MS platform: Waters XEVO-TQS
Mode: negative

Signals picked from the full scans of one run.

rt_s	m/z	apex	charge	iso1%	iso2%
280	797.999	3.4e7	-	-	-
280	716.454	3.2e7	-	-	-
280	388.272	2.8e7	-	-	-
280	798.127	2.8e7	-	-	-
280	223.301	2.8e7	-	-	-
280	552.400	2.7e7	-	-	-
280	798.191	2.6e7	-	-	-
280	388.336	2.5e7	-	-	-
280	716.518	2.5e7	-	-	-
280	716.774	2.4e7	-	-	-
280	634.460	2.4e7	-	-	-
280	717.030	2.3e7	-	-	-
280	716.646	2.3e7	-	-	-
280	716.582	2.3e7	-	-	-
280	305.564	2.3e7	-	-	-
280	798.319	2.3e7	-	-	-
280	716.838	2.2e7	-	-	-
280	716.710	2.2e7	-	-	-
280	306.012	2.2e7	-	-	-
280	716.902	2.2e7	-	-	-
280	634.716	2.2e7	-	-	-
280	798.255	2.2e7	-	-	-
280	305.948	2.2e7	-	-	-
280	717.094	2.1e7	-	-	-
280	716.966	2.1e7	-	-	-
280	470.401	2.0e7	-	-	-
280	552.592	1.9e7	-	-	-
280	223.365	1.9e7	-	-	-
280	305.756	1.8e7	-	-	-
280	306.140	1.8e7	-	-	-
280	634.588	1.8e7	-	-	-
280	305.884	1.8e7	-	-	-
280	306.268	1.7e7	-	-	-
280	552.912	1.7e7	-	-	-
280	552.528	1.6e7	-	-	-
280	635.036	1.6e7	-	-	-
280	717.158	1.6e7	-	-	-
280	798.895	1.5e7	-	-	-
280	798.767	1.5e7	-	-	-
280	306.204	1.5e7	-	-	-
280	798.703	1.5e7	-	-	-
280	798.575	1.4e7	-	-	-
280	470.657	1.4e7	-	-	-
280	553.104	1.4e7	-	-	-
280	798.447	1.4e7	-	-	-
283	140.457	8.6e7	-	-	-
283	141.353	7.0e7	-	-	-
283	222.532	2.6e7	-	-	-
283	222.468	2.0e7	-	-	-
283	799.023	1.5e7	-	-	-
286	820.593	1.5e7	-	-	-
286	820.849	1.5e7	-	-	-
323	216.771	1.5e7	-	-	-
323	216.963	1.4e7	-	-	-
338	204.095	1.6e7	-	-	-
344	217.091	1.4e7	-	-	-
349	216.835	1.6e7	-	-	-
349	217.155	1.4e7	-	-	-
367	205.631	2.2e7	-	-	-
367	203.710	2.1e7	-	-	-
367	203.646	2.1e7	-	-	-
367	205.887	1.8e7	-	-	-
370	205.503	1.5e7	-	-	-
373	203.966	2.3e7	-	-	-
373	203.582	1.8e7	-	-	-
373	206.015	1.8e7	-	-	-
373	205.567	1.6e7	-	-	-
375	203.902	2.3e7	-	-	-
375	205.759	2.2e7	-	-	-
375	205.695	2.0e7	-	-	-
375	206.079	1.8e7	-	-	-
375	205.951	1.8e7	-	-	-
375	203.454	1.7e7	-	-	-
375	203.518	1.5e7	-	-	-
378	205.823	1.8e7	-	-	-
381	203.838	2.2e7	-	-	-
381	203.774	2.1e7	-	-	-
381	204.030	1.9e7	-	-	-
396	114.784	1.0e8	-	-	-
396	252.941	6.2e7	-	-	-
396	252.685	6.1e7	-	-	-
396	253.005	6.0e7	-	-	-
396	252.749	5.7e7	-	-	-
396	252.621	5.5e7	-	-	-
396	253.133	5.4e7	-	-	-
396	252.557	5.3e7	-	-	-
396	253.197	4.9e7	-	-	-
396	252.493	4.4e7	-	-	-
396	253.261	3.8e7	-	-	-
396	252.429	3.0e7	-	-	-
396	253.326	2.4e7	-	-	-
404	115.040	1.2e8	-	-	-
404	114.848	1.2e8	-	-	-
404	114.976	1.2e8	-	-	-
404	115.104	1.2e8	-	-	-
404	114.912	1.1e8	-	-	-
404	115.168	1.1e8	-	-	-
404	114.720	1.1e8	-	-	-
404	114.656	8.9e7	-	-	-
404	114.592	7.4e7	-	-	-
404	114.528	6.8e7	-	-	-
404	114.464	5.4e7	-	-	-
404	115.360	3.0e7	-	-	-
404	114.400	2.6e7	-	-	-
404	70.927	2.4e7	-	-	-
404	71.119	2.4e7	-	-	-
404	71.183	2.3e7	-	-	-
404	174.773	2.1e7	-	-	-
404	175.029	2.0e7	-	-	-
404	174.901	2.0e7	-	-	-
404	174.965	2.0e7	-	-	-
404	70.799	2.0e7	-	-	-
404	71.055	1.9e7	-	-	-
404	70.991	1.9e7	-	-	-
404	174.645	1.9e7	-	-	-
404	71.247	1.9e7	-	-	-
404	174.837	1.8e7	-	-	-
404	70.735	1.8e7	-	-	-
404	175.093	1.7e7	-	-	-
404	174.709	1.6e7	-	-	-
404	70.543	1.5e7	-	-	-
404	174.581	1.4e7	-	-	-
407	115.232	8.3e7	-	-	-
407	252.877	6.6e7	-	-	-
407	252.813	5.8e7	-	-	-
407	253.069	5.6e7	-	-	-
407	115.296	5.4e7	-	-	-
407	70.863	2.4e7	-	-	-
407	70.671	1.8e7	-	-	-
407	252.365	1.7e7	-	-	-
415	116.640	1.3e8	-	-	-
415	116.961	1.3e8	-	-	-
415	116.897	1.3e8	-	-	-
415	116.769	1.3e8	-	-	-
415	116.704	1.3e8	-	-	-
415	116.833	1.3e8	-	-	-
415	117.025	1.3e8	-	-	-
415	117.089	1.3e8	-	-	-
415	117.217	1.3e8	-	-	-
415	117.153	1.3e8	-	-	-
415	117.281	1.3e8	-	-	-
415	116.576	1.3e8	-	-	-
415	72.656	3.9e7	-	-	-
415	72.592	3.2e7	-	-	-
423	72.720	4.3e7	-	-	-
423	73.168	4.2e7	-	-	-
423	98.842	1.5e7	-	-	-
423	98.970	1.5e7	-	-	-
425	116.512	1.3e8	-	-	-
425	117.345	1.0e8	-	-	-
425	116.448	7.8e7	-	-	-
425	256.911	5.0e7	-	-	-
425	73.104	4.9e7	-	-	-
425	73.040	4.8e7	-	-	-
425	72.976	4.7e7	-	-	-
425	256.847	4.7e7	-	-	-
425	72.912	4.6e7	-	-	-
425	256.975	4.6e7	-	-	-
425	256.783	4.5e7	-	-	-
425	72.848	4.4e7	-	-	-
425	256.718	4.4e7	-	-	-
425	257.103	4.3e7	-	-	-
425	257.039	4.1e7	-	-	-
425	72.784	4.1e7	-	-	-
425	257.167	4.1e7	-	-	-
425	256.590	4.0e7	-	-	-
425	256.655	3.9e7	-	-	-
425	73.232	3.7e7	-	-	-
425	117.409	3.7e7	-	-	-
425	256.526	3.2e7	-	-	-
425	72.528	3.0e7	-	-	-
425	257.231	2.9e7	-	-	-
425	256.462	2.7e7	-	-	-
425	73.296	2.6e7	-	-	-
425	116.384	2.3e7	-	-	-
425	257.295	2.2e7	-	-	-
425	257.359	2.1e7	-	-	-
425	117.921	1.8e7	-	-	-
425	117.985	1.6e7	-	-	-
425	118.049	1.6e7	-	-	-
436	132.710	1.3e8	-	-	-
436	132.774	1.3e8	-	-	-
436	132.838	1.3e8	-	-	-
436	132.902	1.3e8	-	-	-
436	132.966	1.3e8	-	-	-
436	133.030	1.3e8	-	-	-
439	133.287	1.3e8	-	-	-
439	133.223	1.3e8	-	-	-
439	132.646	1.3e8	-	-	-
439	274.900	1.3e8	-	-	-
439	274.964	1.3e8	-	-	-
439	274.772	1.3e8	-	-	-
439	132.518	1.3e8	-	-	-
439	132.582	1.3e8	-	-	-
439	275.028	1.3e8	-	-	-
439	275.092	1.3e8	-	-	-
439	274.708	1.3e8	-	-	-
439	274.836	1.3e8	-	-	-
439	133.351	1.3e8	-	-	-
439	132.454	1.3e8	-	-	-
439	274.644	1.3e8	-	-	-
439	275.156	1.3e8	-	-	-
439	274.580	1.3e8	-	-	-
439	275.220	1.2e8	-	-	-
439	274.516	1.2e8	-	-	-
439	275.284	9.6e7	-	-	-
439	274.452	9.4e7	-	-	-
439	132.390	6.1e7	-	-	-
439	308.765	6.1e7	-	-	-
439	308.957	6.0e7	-	-	-
439	275.348	5.9e7	-	-	-
439	115.104	5.9e7	-	-	-
439	308.829	5.8e7	-	-	-
439	308.893	5.7e7	-	-	-
439	308.637	5.6e7	-	-	-
439	274.388	5.5e7	-	-	-
439	308.701	5.3e7	-	-	-
439	308.573	4.7e7	-	-	-
439	274.003	4.1e7	-	-	-
439	273.939	4.0e7	-	-	-
439	273.747	3.9e7	-	-	-
439	273.875	3.8e7	-	-	-
439	273.811	3.7e7	-	-	-
439	309.213	3.7e7	-	-	-
439	273.683	3.6e7	-	-	-
439	274.131	3.6e7	-	-	-
439	273.555	3.4e7	-	-	-
439	274.196	3.3e7	-	-	-
439	274.324	3.3e7	-	-	-
439	273.619	3.2e7	-	-	-
439	275.412	3.0e7	-	-	-
439	309.277	3.0e7	-	-	-
439	274.260	2.8e7	-	-	-
439	273.491	2.8e7	-	-	-
439	133.927	2.5e7	-	-	-
439	275.476	2.5e7	-	-	-
439	289.048	2.5e7	-	-	-
439	115.296	2.5e7	-	-	-
439	288.728	2.4e7	-	-	-
439	288.664	2.3e7	-	-	-
439	288.920	2.3e7	-	-	-
439	133.863	2.2e7	-	-	-
439	288.792	2.2e7	-	-	-
439	289.112	1.9e7	-	-	-
439	275.540	1.8e7	-	-	-
439	289.240	1.8e7	-	-	-
439	273.427	1.7e7	-	-	-
439	133.671	1.6e7	-	-	-
439	276.052	1.6e7	-	-	-
439	309.405	1.5e7	-	-	-
439	275.924	1.4e7	-	-	-
439	275.796	1.4e7	-	-	-
441	133.415	7.1e7	-	-	-
441	115.040	6.3e7	-	-	-
441	114.976	6.0e7	-	-	-
441	114.848	5.9e7	-	-	-
441	309.021	5.9e7	-	-	-
441	309.085	5.8e7	-	-	-
441	114.784	5.7e7	-	-	-
441	114.912	5.5e7	-	-	-
441	308.509	5.4e7	-	-	-
441	115.168	5.3e7	-	-	-
441	309.149	5.2e7	-	-	-
441	114.720	4.9e7	-	-	-
441	114.656	4.6e7	-	-	-
441	114.592	4.6e7	-	-	-
441	308.445	4.5e7	-	-	-
441	115.232	4.4e7	-	-	-
441	274.067	3.7e7	-	-	-
441	308.381	3.6e7	-	-	-
441	114.528	3.4e7	-	-	-
441	114.464	3.2e7	-	-	-
441	134.183	2.7e7	-	-	-
441	134.055	2.6e7	-	-	-
441	288.984	2.5e7	-	-	-
441	133.735	2.4e7	-	-	-
441	134.119	2.4e7	-	-	-
441	288.599	2.2e7	-	-	-
441	133.799	2.2e7	-	-	-
441	288.856	2.2e7	-	-	-
441	133.991	2.1e7	-	-	-
441	309.341	2.0e7	-	-	-
441	289.176	2.0e7	-	-	-
441	310.941	1.9e7	-	-	-
441	288.535	1.8e7	-	-	-
441	134.247	1.8e7	-	-	-
441	133.607	1.7e7	-	-	-
441	308.317	1.6e7	-	-	-
441	311.133	1.6e7	-	-	-
441	288.471	1.5e7	-	-	-
441	310.877	1.5e7	-	-	-
441	276.180	1.4e7	-	-	-
441	310.813	1.4e7	-	-	-
446	203.710	2.1e7	-	-	-
446	203.902	2.0e7	-	-	-
446	203.838	2.0e7	-	-	-
446	205.951	1.7e7	-	-	-
446	205.823	1.7e7	-	-	-
446	205.631	1.6e7	-	-	-
446	205.567	1.6e7	-	-	-
449	203.774	1.9e7	-	-	-
449	205.887	1.8e7	-	-	-
449	203.966	1.7e7	-	-	-
449	203.646	1.6e7	-	-	-
449	203.582	1.6e7	-	-	-
449	204.030	1.5e7	-	-	-
449	206.079	1.5e7	-	-	-
449	206.015	1.5e7	-	-	-
452	205.759	1.6e7	-	-	-
468	96.793	5.6e7	-	-	-
468	96.857	5.6e7	-	-	-
468	97.049	5.5e7	-	-	-
468	96.985	5.5e7	-	-	-
468	96.729	5.3e7	-	-	-
468	97.113	5.2e7	-	-	-
468	96.921	5.1e7	-	-	-
468	96.665	4.9e7	-	-	-
468	97.177	4.9e7	-	-	-
468	96.601	4.8e7	-	-	-
468	96.537	4.0e7	-	-	-
468	96.473	3.7e7	-	-	-
468	97.241	2.8e7	-	-	-
468	96.409	2.6e7	-	-	-
468	97.305	1.5e7	-	-	-
478	78.930	8.3e7	-	-	-
478	78.866	8.0e7	-	-	-
478	78.738	7.8e7	-	-	-
478	79.186	6.0e7	-	-	-
478	96.985	4.5e7	-	-	-
478	96.857	4.1e7	-	-	-
478	96.921	4.0e7	-	-	-
478	96.793	3.9e7	-	-	-
478	97.049	3.9e7	-	-	-
478	96.729	3.8e7	-	-	-
478	97.177	3.8e7	-	-	-
478	97.113	3.8e7	-	-	-
478	96.537	3.6e7	-	-	-
478	96.665	3.6e7	-	-	-
478	96.601	3.5e7	-	-	-
478	97.241	2.5e7	-	-	-
478	96.473	2.3e7	-	-	-
478	177.206	2.2e7	-	-	-
478	96.409	1.6e7	-	-	-
478	194.876	1.6e7	-	-	-
481	236.296	1.3e8	-	-	-
481	236.232	1.3e8	-	-	-
481	236.168	1.3e8	-	-	-
481	235.720	1.3e8	-	-	-
481	235.784	1.3e8	-	-	-
481	235.848	1.3e8	-	-	-
481	236.104	1.3e8	-	-	-
481	236.040	1.3e8	-	-	-
481	235.464	1.3e8	-	-	-
481	235.976	1.3e8	-	-	-
481	235.528	1.3e8	-	-	-
481	235.592	1.3e8	-	-	-
481	235.912	1.3e8	-	-	-
481	235.656	1.3e8	-	-	-
481	236.361	1.3e8	-	-	-
481	235.400	1.3e8	-	-	-
481	236.425	1.3e8	-	-	-
481	236.489	8.3e7	-	-	-
481	236.937	6.9e7	-	-	-
481	237.001	6.6e7	-	-	-
481	236.809	6.3e7	-	-	-
481	237.065	5.9e7	-	-	-
481	236.873	5.7e7	-	-	-
481	237.129	5.5e7	-	-	-
481	236.745	5.3e7	-	-	-
481	236.681	5.2e7	-	-	-
481	237.193	5.1e7	-	-	-
481	236.617	4.8e7	-	-	-
481	236.553	4.6e7	-	-	-
481	237.257	4.4e7	-	-	-
481	238.025	4.0e7	-	-	-
481	238.153	3.7e7	-	-	-
481	237.321	3.5e7	-	-	-
481	218.371	2.8e7	-	-	-
481	237.577	2.6e7	-	-	-
481	115.296	2.3e7	-	-	-
494	196.860	5.1e7	-	-	-
494	196.988	4.8e7	-	-	-
494	197.052	4.7e7	-	-	-
494	196.796	4.6e7	-	-	-
494	197.116	4.5e7	-	-	-
494	196.732	4.5e7	-	-	-
494	196.924	4.4e7	-	-	-
494	197.180	4.2e7	-	-	-
494	196.604	4.0e7	-	-	-
494	196.668	3.9e7	-	-	-
494	197.244	2.8e7	-	-	-
494	196.540	2.8e7	-	-	-
494	196.476	2.7e7	-	-	-
502	190.970	1.6e7	-	-	-
507	264.785	6.5e7	-	-	-
507	265.041	6.1e7	-	-	-
507	265.169	4.9e7	-	-	-
507	265.297	3.3e7	-	-	-
699	325.473	1.8e7	-	-	-
